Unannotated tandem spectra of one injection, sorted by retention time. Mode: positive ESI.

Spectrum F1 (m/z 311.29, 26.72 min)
Mz = { 97.0577, 109.1072, 123.0933, 149.1126, 151.1153, 167.1208, 191.1958, 255.1858, 275.2584, 293.2547 };
y = { 0.076, 0.095, 0.097, 0.091, 0.104, 0.102, 0.127, 0.086, 0.332, 1.000 };

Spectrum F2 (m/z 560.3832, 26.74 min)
Mz = { 419.3249, 447.3491, 473.3693, 501.4504, 502.4585, 515.3574, 524.4767, 541.6106, 542.4535, 543.3618 };
y = { 0.552, 0.147, 0.216, 0.189, 0.198, 0.982, 0.154, 0.212, 1.000, 0.552 };

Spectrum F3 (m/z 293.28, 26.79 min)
Mz = { 97.1090, 109.0786, 111.1138, 123.0854, 125.1628, 137.1235, 167.1666, 191.2081, 235.2867, 275.2352 };
y = { 0.109, 0.134, 0.098, 0.172, 0.100, 0.109, 0.349, 0.373, 0.099, 1.000 };

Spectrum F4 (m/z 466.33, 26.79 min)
Mz = { 155.0099, 294.3142, 312.3247, 392.2906, 448.3165, 466.3270 };
y = { 0.041, 1.000, 0.513, 0.145, 0.364, 0.519 };

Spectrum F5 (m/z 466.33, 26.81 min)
Mz = { 294.3338, 312.3713, 423.4151, 448.3388, 449.3626, 457.8180 };
y = { 0.038, 0.304, 0.035, 1.000, 0.203, 0.026 };

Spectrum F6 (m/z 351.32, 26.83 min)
Mz = { 95.0907, 109.1214, 111.1521, 137.0954, 151.1437, 207.2135, 293.2552, 295.3043, 333.3129, 334.2701 };
y = { 0.066, 0.154, 0.066, 0.078, 0.118, 0.099, 0.450, 0.065, 1.000, 0.127 };

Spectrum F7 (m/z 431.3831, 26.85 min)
Mz = { 163.1802, 173.0681, 228.1639, 244.1292, 245.1383, 311.3086, 312.2871, 375.1767, 413.3364, 414.3311 };
y = { 0.131, 0.252, 0.270, 1.000, 0.124, 0.204, 0.361, 0.228, 0.667, 0.103 };

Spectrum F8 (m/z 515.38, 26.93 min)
Mz = { 347.1389, 403.2014, 403.3036, 441.2531, 459.2639, 497.3156 };
y = { 0.021, 0.126, 0.031, 0.314, 1.000, 0.050 };

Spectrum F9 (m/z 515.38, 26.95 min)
Mz = { 403.3226, 441.2699, 459.2817, 460.0072, 496.6849, 497.4313, 498.3786 };
y = { 0.063, 0.200, 1.000, 0.027, 0.027, 0.235, 0.052 };

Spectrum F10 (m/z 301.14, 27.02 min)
Mz = { 135.1487, 191.2032, 217.0578, 239.1738, 240.2745, 245.1680, 270.3221, 271.3347, 283.2428, 284.3069 };
y = { 0.164, 0.197, 0.335, 0.231, 0.166, 0.404, 0.257, 0.199, 1.000, 0.824 };

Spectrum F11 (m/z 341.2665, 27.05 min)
Mz = { 117.0524, 229.1972, 267.3168, 268.3233, 271.2422, 281.3216, 285.2343, 299.2991, 313.3651, 323.3296 };
y = { 0.135, 0.314, 0.607, 0.106, 0.126, 0.262, 0.236, 0.463, 0.095, 1.000 };

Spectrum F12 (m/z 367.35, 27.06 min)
Mz = { 109.1247, 123.1250, 125.1110, 137.0822, 151.1125, 165.1660, 207.2527, 331.3124, 340.3523, 349.3241 };
y = { 0.120, 0.218, 0.091, 0.087, 0.166, 0.143, 0.097, 0.261, 0.112, 1.000 };

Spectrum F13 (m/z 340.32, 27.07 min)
Mz = { 95.0848, 97.1003, 102.0908, 109.1006, 123.1159, 270.2779, 283.2635, 298.3089, 312.3236, 322.3093 };
y = { 0.182, 0.156, 0.093, 0.138, 0.121, 0.141, 0.159, 1.000, 0.066, 0.445 };

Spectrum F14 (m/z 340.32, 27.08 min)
Mz = { 74.0727, 270.2457, 280.2328, 283.2591, 298.2318, 304.2884, 312.3053, 322.3038, 323.2904, 340.3201 };
y = { 0.072, 0.055, 0.103, 0.037, 0.378, 0.066, 0.117, 0.596, 0.124, 1.000 };

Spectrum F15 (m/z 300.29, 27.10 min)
Mz = { 238.2343, 240.1622, 242.2433, 244.1887, 245.1854, 254.1973, 263.9474, 282.2313, 283.2458, 300.2890 };
y = { 0.024, 0.051, 0.022, 0.021, 0.029, 0.060, 0.059, 0.345, 1.000, 0.648 };

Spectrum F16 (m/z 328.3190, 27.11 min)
Mz = { 95.0848, 97.1007, 109.1006, 156.1740, 267.2671, 298.3084, 300.3251, 310.3090, 311.2930, 328.3206 };
y = { 0.083, 0.050, 0.063, 0.048, 0.071, 0.071, 0.051, 0.393, 0.694, 1.000 };

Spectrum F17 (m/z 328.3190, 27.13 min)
Mz = { 300.3489, 310.3799, 311.3267 };
y = { 0.117, 0.584, 1.000 };

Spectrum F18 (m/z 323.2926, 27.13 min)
Mz = { 95.0849, 109.1006, 113.0592, 123.1163, 137.0956, 137.1320, 151.1475, 155.1061, 305.2828, 323.2919 };
y = { 0.532, 0.796, 1.000, 0.741, 0.375, 0.709, 0.612, 0.408, 0.476, 0.969 };

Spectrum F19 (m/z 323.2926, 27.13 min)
Mz = { 137.1229, 169.1559, 197.1342, 211.1525, 225.2095, 239.2046, 249.2273, 253.2154, 277.2994, 305.2900 };
y = { 0.130, 0.135, 0.162, 0.155, 0.175, 0.223, 0.138, 0.155, 0.355, 1.000 };

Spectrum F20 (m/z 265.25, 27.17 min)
Mz = { 95.0849, 97.1005, 109.1006, 111.1162, 121.1005, 123.1162, 135.1163, 149.1317, 247.2411, 265.2511 };
y = { 0.176, 0.156, 0.146, 0.123, 0.122, 0.094, 0.133, 0.116, 0.316, 1.000 };

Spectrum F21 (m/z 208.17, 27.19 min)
Mz = { 138.1537, 149.1002, 173.2097, 180.1891, 190.1941, 191.1437 };
y = { 0.023, 0.029, 0.262, 0.446, 0.114, 1.000 };

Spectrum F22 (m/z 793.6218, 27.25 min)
Mz = { 337.2068, 408.3377, 606.5587, 608.6302, 663.5290, 705.5811, 733.5515, 775.5352, 776.6060, 784.8221 };
y = { 0.304, 0.452, 0.241, 1.000, 0.231, 0.225, 0.237, 0.666, 0.569, 0.241 };

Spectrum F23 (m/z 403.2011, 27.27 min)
Mz = { 149.0686, 217.1678, 281.2207, 291.1184, 329.1733, 347.1339, 357.3171, 367.4472, 384.3483, 385.3194 };
y = { 0.057, 0.183, 0.054, 0.066, 0.064, 1.000, 0.073, 0.049, 0.141, 0.902 };

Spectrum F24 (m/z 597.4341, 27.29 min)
Mz = { 495.4407, 509.4662, 512.3996, 513.4875, 523.4379, 537.5305, 539.5634, 541.3159, 579.4430, 580.5503 };
y = { 0.052, 0.059, 0.059, 0.119, 0.081, 0.135, 0.087, 0.167, 0.498, 1.000 };

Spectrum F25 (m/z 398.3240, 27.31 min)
Mz = { 123.1265, 165.0850, 183.1938, 249.2455, 298.3305, 342.2278, 363.2525, 380.4663, 381.3177 };
y = { 0.027, 0.026, 0.064, 0.023, 0.024, 0.031, 0.034, 0.443, 1.000 };

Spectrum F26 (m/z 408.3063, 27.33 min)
Mz = { 169.1113, 251.2558, 349.2935, 351.3181, 353.2737, 363.3845, 373.3813, 377.4523, 390.3685, 391.3303 };
y = { 0.086, 0.053, 0.081, 0.048, 0.138, 0.069, 0.086, 0.047, 0.054, 1.000 };

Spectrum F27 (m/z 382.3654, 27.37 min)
Mz = { 323.3199, 326.3073, 336.3859, 337.4028, 340.3805, 346.3832, 354.3984, 355.2143, 364.3371, 365.3464 };
y = { 0.030, 0.069, 0.061, 0.021, 0.107, 0.023, 1.000, 0.035, 0.295, 0.056 };

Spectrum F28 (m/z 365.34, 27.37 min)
Mz = { 95.0849, 109.1007, 111.1163, 123.1163, 137.1319, 151.1475, 165.1630, 307.2983, 323.3296, 347.3321 };
y = { 0.328, 0.636, 0.197, 1.000, 0.340, 0.307, 0.233, 0.465, 0.464, 0.331 };

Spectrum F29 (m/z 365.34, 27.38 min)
Mz = { 109.0655, 123.1037, 137.1094, 191.2357, 205.1721, 297.1874, 307.2740, 323.3137, 329.3377, 347.3176 };
y = { 0.116, 0.156, 0.057, 0.051, 0.066, 0.095, 0.268, 0.051, 0.136, 1.000 };

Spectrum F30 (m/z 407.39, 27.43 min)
Mz = { 109.1378, 123.0532, 137.0565, 165.0881, 295.1019, 349.3141, 351.3204, 371.3262, 389.3531, 390.3621 };
y = { 0.066, 0.146, 0.046, 0.063, 0.110, 0.065, 0.104, 0.125, 1.000, 0.050 };

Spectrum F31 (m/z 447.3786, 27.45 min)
Mz = { 85.0796, 99.0907, 141.1410, 289.1342, 307.2543, 389.4019, 391.2126, 411.4052, 429.3946, 430.3440 };
y = { 0.096, 0.068, 0.300, 0.361, 0.121, 0.126, 0.458, 0.077, 1.000, 0.135 };

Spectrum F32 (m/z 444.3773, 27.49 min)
Mz = { 223.1625, 224.2072, 345.3271, 370.3859, 371.3732, 388.3327, 409.4038, 426.4397, 427.4228, 435.7419 };
y = { 0.265, 0.179, 0.560, 0.120, 0.130, 0.430, 0.127, 1.000, 0.692, 0.357 };

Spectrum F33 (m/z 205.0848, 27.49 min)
Mz = { 106.8934, 109.1165, 121.1531, 135.1061, 149.0570, 161.1407, 177.1084, 187.1318 };
y = { 0.034, 0.059, 0.114, 0.671, 1.000, 0.030, 0.043, 0.183 };

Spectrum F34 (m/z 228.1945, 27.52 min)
Mz = { 95.0849, 97.1005, 109.1006, 133.1006, 151.1474, 175.1474, 193.1580, 210.1845, 211.1686, 228.1945 };
y = { 0.517, 0.192, 0.469, 0.176, 0.147, 1.000, 0.580, 0.641, 0.297, 0.583 };

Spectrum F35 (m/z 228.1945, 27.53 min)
Mz = { 95.1013, 109.1027, 129.1149, 151.1707, 155.0859, 175.1418, 193.1596, 211.1805 };
y = { 0.028, 0.031, 0.023, 0.038, 0.022, 0.347, 0.917, 1.000 };

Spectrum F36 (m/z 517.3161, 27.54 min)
Mz = { 95.0847, 109.0999, 111.1163, 123.1162, 405.2821, 427.7195, 460.2661, 461.2728 };
y = { 0.324, 0.338, 0.368, 0.640, 0.361, 0.286, 0.315, 1.000 };

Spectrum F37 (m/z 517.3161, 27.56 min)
Mz = { 377.4104, 443.4117, 459.4638, 460.2542, 461.3161, 471.3384, 481.4518, 498.5886, 499.5060, 500.5264 };
y = { 0.080, 0.061, 0.092, 0.070, 0.287, 0.062, 0.098, 0.066, 1.000, 0.108 };

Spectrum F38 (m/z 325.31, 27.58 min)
Mz = { 95.0849, 97.1006, 109.1007, 111.1163, 123.1164, 137.1320, 149.1319, 151.1475, 307.2980, 325.3059 };
y = { 0.123, 0.113, 0.196, 0.102, 0.197, 0.106, 0.095, 0.083, 0.122, 1.000 };

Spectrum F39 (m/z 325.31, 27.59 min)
Mz = { 111.1038, 123.1093, 137.0980, 149.1018, 165.1056, 181.2216, 191.2143, 283.2344, 289.2791, 307.2760 };
y = { 0.068, 0.144, 0.119, 0.068, 0.065, 0.064, 0.081, 0.094, 0.285, 1.000 };

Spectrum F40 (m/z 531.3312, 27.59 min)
Mz = { 109.1004, 140.1065, 265.1760, 309.1607, 377.3006, 404.2749, 419.2987, 446.3587, 473.3964, 475.2590 };
y = { 0.035, 0.196, 0.104, 0.052, 0.131, 0.112, 1.000, 0.085, 0.052, 0.334 };

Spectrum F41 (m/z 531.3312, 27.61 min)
Mz = { 377.2629, 404.3142, 419.2578, 446.4236, 471.3708, 473.3751, 475.2284, 512.7847, 513.4829, 514.4135 };
y = { 0.088, 0.042, 1.000, 0.119, 0.027, 0.104, 0.436, 0.050, 0.263, 0.061 };

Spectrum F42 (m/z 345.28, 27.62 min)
Mz = { 135.0799, 149.0594, 173.0954, 177.0906, 201.1267, 219.1372, 289.0977, 345.2773 };
y = { 0.014, 0.022, 0.072, 0.019, 0.540, 0.045, 0.065, 1.000 };

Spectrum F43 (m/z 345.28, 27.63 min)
Mz = { 149.1512, 173.1084, 177.2157, 191.1979, 201.1321, 219.1128, 233.2925, 261.2093, 289.1269, 327.2999 };
y = { 0.075, 0.056, 0.043, 0.048, 1.000, 0.123, 0.034, 0.053, 0.138, 0.237 };

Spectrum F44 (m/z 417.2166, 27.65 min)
Mz = { 305.0706, 319.1095, 361.1401, 361.8044, 363.1878, 375.1349, 399.2731, 400.2857 };
y = { 0.027, 0.044, 1.000, 0.024, 0.071, 0.060, 0.143, 0.025 };

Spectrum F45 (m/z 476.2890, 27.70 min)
Mz = { 291.1610, 363.3163, 364.2827, 403.2865, 417.4916, 419.3390, 420.2639, 441.3756, 457.4557, 459.4038 };
y = { 0.092, 0.049, 0.039, 0.033, 0.049, 0.056, 0.178, 0.041, 0.065, 1.000 };

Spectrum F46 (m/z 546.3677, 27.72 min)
Mz = { 391.3252, 459.2894, 487.3853, 488.4540, 490.3099, 510.4386, 511.3480, 527.5150, 528.4685, 529.3672 };
y = { 0.448, 0.250, 0.181, 0.167, 0.209, 0.107, 0.195, 0.290, 0.938, 1.000 };

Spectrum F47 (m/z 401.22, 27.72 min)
Mz = { 149.0592, 216.2319, 289.0976, 311.2930, 312.2966, 345.1601, 401.2221 };
y = { 0.010, 0.010, 0.045, 0.243, 0.064, 0.434, 1.000 };

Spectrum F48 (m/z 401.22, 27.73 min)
Mz = { 233.1905, 289.2592, 311.3049, 312.3032, 345.1747, 346.2897, 355.3132, 382.3508, 383.3240, 384.3825 };
y = { 0.050, 0.038, 0.538, 0.188, 1.000, 0.047, 0.041, 0.067, 0.309, 0.051 };

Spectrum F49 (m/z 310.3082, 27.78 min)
Mz = { 170.2156, 198.2162, 212.2378, 226.2266, 254.1459, 268.2545, 275.2548, 292.3069, 293.2765, 310.3116 };
y = { 0.044, 0.053, 0.073, 0.062, 0.046, 0.060, 0.458, 0.147, 1.000, 0.332 };

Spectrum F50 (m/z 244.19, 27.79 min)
Mz = { 95.0849, 97.1005, 107.0850, 111.0798, 121.1006, 163.1474, 181.1580, 198.1845, 227.1633, 244.1902 };
y = { 0.056, 0.155, 0.073, 0.043, 0.108, 0.836, 1.000, 0.165, 0.532, 0.187 };

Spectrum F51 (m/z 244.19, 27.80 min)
Mz = { 163.1579, 181.1791, 198.1906, 216.2383, 226.2887, 227.1603 };
y = { 0.035, 0.108, 0.121, 0.091, 0.052, 1.000 };

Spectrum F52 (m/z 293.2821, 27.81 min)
Mz = { 95.0849, 97.1005, 109.1006, 123.1163, 125.0955, 149.1319, 167.1425, 191.1788, 275.2722, 293.2815 };
y = { 0.077, 0.084, 0.122, 0.127, 0.075, 0.083, 0.110, 0.090, 0.117, 1.000 };

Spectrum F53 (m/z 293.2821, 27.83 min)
Mz = { 97.1023, 109.1231, 123.1055, 125.1119, 137.0984, 149.1067, 177.1631, 191.1739, 235.2657, 275.2817 };
y = { 0.124, 0.104, 0.132, 0.087, 0.083, 0.092, 0.088, 0.300, 0.074, 1.000 };

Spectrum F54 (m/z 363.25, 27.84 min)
Mz = { 99.0799, 149.0475, 237.1965, 247.0706, 251.1779, 265.1817, 279.2933, 305.3678, 307.0891, 345.3250 };
y = { 0.157, 0.145, 0.087, 0.478, 1.000, 0.144, 0.100, 0.151, 0.577, 0.666 };

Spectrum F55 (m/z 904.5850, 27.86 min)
Mz = { 255.2920, 620.6542, 621.6426, 817.7043, 845.8024, 866.6645, 868.8042, 874.3120, 886.6831, 887.7214 };
y = { 0.210, 0.362, 0.347, 0.283, 0.236, 0.479, 0.254, 0.234, 1.000, 0.665 };

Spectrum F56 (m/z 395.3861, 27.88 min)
Mz = { 95.0849, 97.1005, 109.1006, 111.1163, 123.1163, 125.1320, 137.1319, 149.1319, 151.1475, 165.1631 };
y = { 0.421, 0.566, 1.000, 0.633, 0.749, 0.242, 0.490, 0.247, 0.613, 0.236 };

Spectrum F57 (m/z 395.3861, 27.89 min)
Mz = { 95.1029, 109.1309, 123.1273, 125.1205, 137.0901, 151.1517, 165.1367, 193.1981, 359.3830, 377.3313 };
y = { 0.268, 0.533, 0.456, 0.296, 0.324, 0.636, 0.429, 0.413, 0.482, 1.000 };

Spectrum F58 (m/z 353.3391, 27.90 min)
Mz = { 95.0849, 97.1006, 109.1007, 111.1163, 123.1164, 137.1321, 149.1319, 151.1475, 165.1631, 191.1789 };
y = { 0.567, 0.570, 1.000, 0.558, 0.873, 0.421, 0.462, 0.583, 0.302, 0.355 };

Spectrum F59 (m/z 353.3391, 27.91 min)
Mz = { 97.1213, 109.0958, 123.1103, 137.1233, 151.1467, 191.1703, 193.1841, 233.2663, 317.3423, 335.3139 };
y = { 0.078, 0.143, 0.149, 0.082, 0.100, 0.157, 0.084, 0.091, 0.326, 1.000 };

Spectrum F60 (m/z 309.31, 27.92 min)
Mz = { 97.1021, 109.1128, 111.1192, 137.1774, 151.1644, 225.2350, 251.2972, 275.3426, 291.2750, 293.3525 };
y = { 0.164, 0.203, 0.138, 0.101, 0.142, 0.133, 0.114, 0.152, 1.000, 0.278 };

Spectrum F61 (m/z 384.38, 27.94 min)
Mz = { 284.3168, 300.3271, 324.3462, 328.2954, 338.3825, 355.4247, 356.4108, 366.3981, 367.3133 };
y = { 0.054, 0.023, 0.050, 0.031, 0.020, 0.030, 0.070, 1.000, 0.104 };

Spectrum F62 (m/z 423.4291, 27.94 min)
Mz = { 95.0849, 109.1006, 123.1163, 140.1429, 149.0593, 284.2938, 350.3404, 405.3714, 406.4032, 423.4294 };
y = { 0.045, 0.063, 0.400, 1.000, 0.037, 0.079, 0.157, 0.047, 0.109, 0.568 };

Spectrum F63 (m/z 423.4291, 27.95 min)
Mz = { 123.1124, 140.1202, 349.2747, 350.3565, 363.3340, 367.1683, 377.4105, 387.3962, 405.3951, 406.4394 };
y = { 0.092, 0.277, 0.080, 0.258, 0.042, 0.114, 0.235, 0.106, 1.000, 0.542 };

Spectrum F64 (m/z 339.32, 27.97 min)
Mz = { 95.1028, 109.0983, 123.1603, 247.2223, 265.2844, 267.2599, 283.1768, 303.3372, 321.3046, 322.3033 };
y = { 0.117, 0.108, 0.080, 0.077, 0.133, 0.147, 0.221, 0.324, 1.000, 0.135 };

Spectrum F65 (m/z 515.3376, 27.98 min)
Mz = { 109.1005, 149.0591, 347.1386, 385.1890, 403.2019, 403.3021, 441.2537, 459.2646, 471.2840, 497.3151 };
y = { 0.029, 0.027, 0.057, 0.052, 0.212, 0.039, 0.454, 1.000, 0.026, 0.056 };

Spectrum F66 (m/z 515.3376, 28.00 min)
Mz = { 389.1653, 402.3996, 403.2924, 441.2828, 457.4272, 459.2743, 471.4585, 496.4936, 497.4268, 498.3954 };
y = { 0.022, 0.023, 0.078, 0.218, 0.028, 1.000, 0.041, 0.059, 0.317, 0.039 };

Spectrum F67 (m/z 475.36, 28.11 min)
Mz = { 325.3512, 326.3915, 363.2679, 417.4206, 418.2973, 419.2764, 456.5252, 458.3853 };
y = { 0.036, 0.023, 0.023, 0.047, 0.134, 0.459, 0.024, 1.000 };

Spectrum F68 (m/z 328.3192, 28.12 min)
Mz = { 95.0849, 97.1005, 109.1005, 123.1166, 267.2673, 298.3086, 300.3253, 310.3090, 311.2929, 328.3200 };
y = { 0.092, 0.059, 0.075, 0.038, 0.053, 0.051, 0.060, 0.358, 0.829, 1.000 };

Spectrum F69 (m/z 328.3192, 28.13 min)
Mz = { 300.3120, 310.3351, 311.2734, 311.8814, 328.3227 };
y = { 0.087, 0.287, 1.000, 0.036, 0.152 };

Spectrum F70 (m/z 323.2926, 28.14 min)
Mz = { 95.0848, 109.1006, 113.0591, 123.1163, 137.0956, 137.1319, 151.1475, 155.1060, 305.2826, 323.2911 };
y = { 0.540, 0.868, 1.000, 0.855, 0.395, 0.740, 0.613, 0.382, 0.469, 0.949 };

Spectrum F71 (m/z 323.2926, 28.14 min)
Mz = { 183.1259, 197.1518, 211.1648, 225.1626, 239.1867, 249.2295, 253.2186, 267.1858, 277.2700, 305.2765 };
y = { 0.133, 0.172, 0.161, 0.177, 0.252, 0.171, 0.142, 0.138, 0.432, 1.000 };

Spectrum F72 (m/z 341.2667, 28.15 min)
Mz = { 95.1080, 97.1227, 109.1161, 111.1527, 123.1321, 249.2751, 267.2614, 285.2885, 299.3222, 323.3099 };
y = { 0.354, 0.386, 0.283, 0.183, 0.235, 0.162, 0.716, 1.000, 0.155, 0.722 };

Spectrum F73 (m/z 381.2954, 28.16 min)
Mz = { 109.1327, 123.1316, 137.1272, 179.1680, 279.2224, 321.3416, 325.3185, 335.3513, 345.3826, 363.3677 };
y = { 0.090, 0.100, 0.118, 0.065, 0.061, 0.059, 0.390, 0.204, 0.193, 1.000 };

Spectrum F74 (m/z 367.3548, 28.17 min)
Mz = { 95.0849, 97.1005, 109.1006, 111.1162, 123.1164, 125.1320, 137.1321, 151.1475, 163.1474, 165.1629 };
y = { 0.590, 0.531, 0.825, 0.584, 1.000, 0.248, 0.565, 0.530, 0.232, 0.269 };

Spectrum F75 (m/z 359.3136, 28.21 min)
Mz = { 149.0963, 191.1171, 205.2013, 233.2293, 275.2758, 303.1006, 341.3240, 359.3140 };
y = { 0.023, 0.246, 0.023, 0.022, 0.023, 0.077, 1.000, 0.536 };

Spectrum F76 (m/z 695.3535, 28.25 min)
Mz = { 102.1271, 121.1440, 123.0409, 184.0729, 195.1001, 242.2093, 311.2924, 312.2963, 545.3112, 662.9752 };
y = { 1.000, 0.024, 0.043, 0.065, 0.023, 0.025, 0.275, 0.238, 0.022, 0.026 };

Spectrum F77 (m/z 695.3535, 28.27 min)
Mz = { 311.3653, 593.4783, 594.4373, 621.4187, 635.6148, 637.4869, 639.3553, 660.5404, 677.5368, 678.5280 };
y = { 0.181, 0.179, 0.231, 0.187, 0.284, 0.284, 0.344, 0.151, 0.501, 1.000 };

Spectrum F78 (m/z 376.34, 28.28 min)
Mz = { 110.0595, 236.1998, 250.1793, 293.1843, 358.3125 };
y = { 0.298, 0.460, 1.000, 0.080, 0.080 };

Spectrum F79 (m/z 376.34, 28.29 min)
Mz = { 110.0925, 236.1966, 250.2377, 293.2403, 302.2921, 320.3184, 321.1861, 341.3569, 358.2965, 359.2659 };
y = { 0.102, 0.578, 1.000, 0.177, 0.072, 0.106, 0.203, 0.072, 0.535, 0.796 };

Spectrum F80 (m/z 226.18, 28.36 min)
Mz = { 149.1743, 163.1630, 173.1409, 180.1571, 191.1279, 208.1313, 209.1716 };
y = { 0.024, 0.027, 0.299, 0.034, 0.317, 1.000, 0.505 };

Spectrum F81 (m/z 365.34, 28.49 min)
Mz = { 109.0385, 123.0785, 165.2151, 297.0644, 307.3270, 309.3365, 323.3827, 329.3018, 347.3236, 348.3768 };
y = { 0.108, 0.131, 0.054, 0.131, 0.260, 0.062, 0.058, 0.111, 1.000, 0.058 };

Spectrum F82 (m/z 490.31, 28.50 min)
Mz = { 234.1567, 252.1667, 309.2778, 321.1235, 322.1266, 377.1865, 378.1894, 378.2570, 433.2483, 434.2516 };
y = { 0.043, 0.054, 0.376, 0.067, 0.079, 0.402, 1.000, 0.044, 0.093, 0.574 };

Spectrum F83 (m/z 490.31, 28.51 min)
Mz = { 309.3695, 377.1674, 378.2205, 432.4715, 433.2793, 434.2557, 471.8079, 472.4606, 473.3470 };
y = { 0.069, 0.032, 0.098, 0.027, 0.178, 1.000, 0.040, 0.146, 0.368 };

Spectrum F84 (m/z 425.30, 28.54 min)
Mz = { 140.1218, 141.1473, 267.1512, 303.2022, 323.2140, 369.2060, 377.3838, 378.3446, 397.2725, 407.3654 };
y = { 0.295, 0.190, 0.178, 0.152, 0.387, 1.000, 0.194, 0.184, 0.131, 0.697 };

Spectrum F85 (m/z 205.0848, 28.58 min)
Mz = { 135.1601, 145.0451, 149.1652, 161.2109 };
y = { 0.278, 0.032, 1.000, 0.030 };

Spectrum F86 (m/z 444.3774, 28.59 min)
Mz = { 223.2377, 224.1978, 300.3283, 311.3194, 370.4310, 386.3097, 387.3215, 388.3231, 426.4361, 427.3539 };
y = { 0.197, 0.208, 0.521, 0.223, 0.106, 0.273, 0.108, 0.507, 1.000, 0.637 };

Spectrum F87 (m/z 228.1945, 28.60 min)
Mz = { 95.0848, 97.1005, 109.1006, 133.1006, 151.1474, 175.1473, 193.1579, 210.1844, 211.1684, 228.1946 };
y = { 0.525, 0.200, 0.514, 0.206, 0.155, 1.000, 0.600, 0.611, 0.264, 0.575 };

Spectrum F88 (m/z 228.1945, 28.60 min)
Mz = { 95.1084, 97.0697, 175.1602, 193.1664, 210.2176, 211.1544 };
y = { 0.022, 0.034, 0.391, 0.872, 0.158, 1.000 };

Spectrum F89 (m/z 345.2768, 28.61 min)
Mz = { 149.1156, 173.1239, 201.1076, 219.1253, 289.1703, 327.2763 };
y = { 0.031, 0.044, 1.000, 0.101, 0.088, 0.079 };

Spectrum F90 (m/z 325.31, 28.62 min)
Mz = { 95.0849, 97.1005, 109.1006, 111.1163, 121.1006, 123.1162, 137.1320, 149.1318, 163.1472, 307.2977 };
y = { 0.671, 0.695, 1.000, 0.746, 0.355, 0.865, 0.524, 0.536, 0.342, 0.705 };

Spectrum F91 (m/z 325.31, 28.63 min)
Mz = { 185.2145, 199.1831, 213.2284, 227.2291, 241.2148, 255.2356, 269.2103, 283.2508, 289.3004, 307.2879 };
y = { 0.066, 0.071, 0.092, 0.112, 0.126, 0.111, 0.124, 0.268, 0.229, 1.000 };

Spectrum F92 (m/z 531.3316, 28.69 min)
Mz = { 250.1847, 419.3438, 446.3712, 471.5357, 473.3835, 475.2293, 495.4086, 512.7401, 513.4474, 514.4832 };
y = { 0.052, 0.389, 0.200, 0.047, 0.107, 1.000, 0.116, 0.051, 0.567, 0.132 };

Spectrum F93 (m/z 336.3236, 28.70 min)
Mz = { 97.0867, 111.1129, 138.1785, 152.1982, 166.2051, 180.2299, 192.2349, 220.1707, 318.3054, 319.2903 };
y = { 0.306, 0.252, 0.160, 0.165, 0.200, 0.191, 0.278, 0.240, 1.000, 0.226 };

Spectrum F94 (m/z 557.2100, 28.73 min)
Mz = { 183.1608, 274.2282, 339.9514, 356.2981, 501.3222, 521.4118, 538.4785, 539.9332, 540.7117, 549.1000 };
y = { 0.106, 0.027, 0.078, 0.030, 0.051, 0.032, 0.101, 1.000, 0.032, 0.034 };

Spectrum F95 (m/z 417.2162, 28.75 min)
Mz = { 305.0908, 319.1372, 361.1365, 361.8688, 363.2047, 375.1240, 399.2374, 400.3104 };
y = { 0.049, 0.067, 1.000, 0.038, 0.118, 0.096, 0.174, 0.024 };

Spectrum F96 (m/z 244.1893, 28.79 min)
Mz = { 95.0848, 97.1005, 107.0850, 111.0799, 121.1006, 163.1475, 181.1580, 198.1845, 227.1633, 244.1902 };
y = { 0.087, 0.252, 0.107, 0.072, 0.163, 1.000, 0.977, 0.145, 0.395, 0.091 };

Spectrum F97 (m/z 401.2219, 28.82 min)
Mz = { 149.0771, 233.1695, 311.3083, 345.1966, 346.2176, 355.3280, 365.3349, 382.4055, 383.3307, 384.3898 };
y = { 0.045, 0.033, 0.120, 1.000, 0.083, 0.036, 0.036, 0.058, 0.311, 0.049 };

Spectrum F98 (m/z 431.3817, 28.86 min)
Mz = { 163.1282, 173.1113, 193.0866, 198.1646, 227.2747, 228.2013, 244.1534, 375.1526, 413.3454, 414.2810 };
y = { 0.173, 0.266, 0.156, 0.143, 0.152, 0.666, 1.000, 0.515, 0.928, 0.147 };

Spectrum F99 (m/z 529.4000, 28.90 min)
Mz = { 407.2885, 455.2629, 471.5076, 473.2867, 493.4203, 494.4930, 497.5514, 511.4212, 512.4090, 520.6331 };
y = { 0.059, 0.061, 0.110, 0.419, 0.084, 0.060, 0.109, 1.000, 0.165, 0.096 };

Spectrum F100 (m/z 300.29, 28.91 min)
Mz = { 240.1996, 265.2159, 270.3247, 282.3168, 283.2429 };
y = { 0.025, 0.021, 0.021, 0.056, 1.000 };

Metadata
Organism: Homo sapiens
MS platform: LTQ Orbitrap Velos
Preparation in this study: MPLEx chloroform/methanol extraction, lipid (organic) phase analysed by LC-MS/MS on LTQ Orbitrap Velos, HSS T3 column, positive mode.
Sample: extract: MPLEx chloroform phase (lipids); method: lipidomics, positive mode, HSS T3 column, LTQ Orbitrap Velos; time: 48 h; material: primary human microvascular endothelial cells; treatment: mock infection
Title: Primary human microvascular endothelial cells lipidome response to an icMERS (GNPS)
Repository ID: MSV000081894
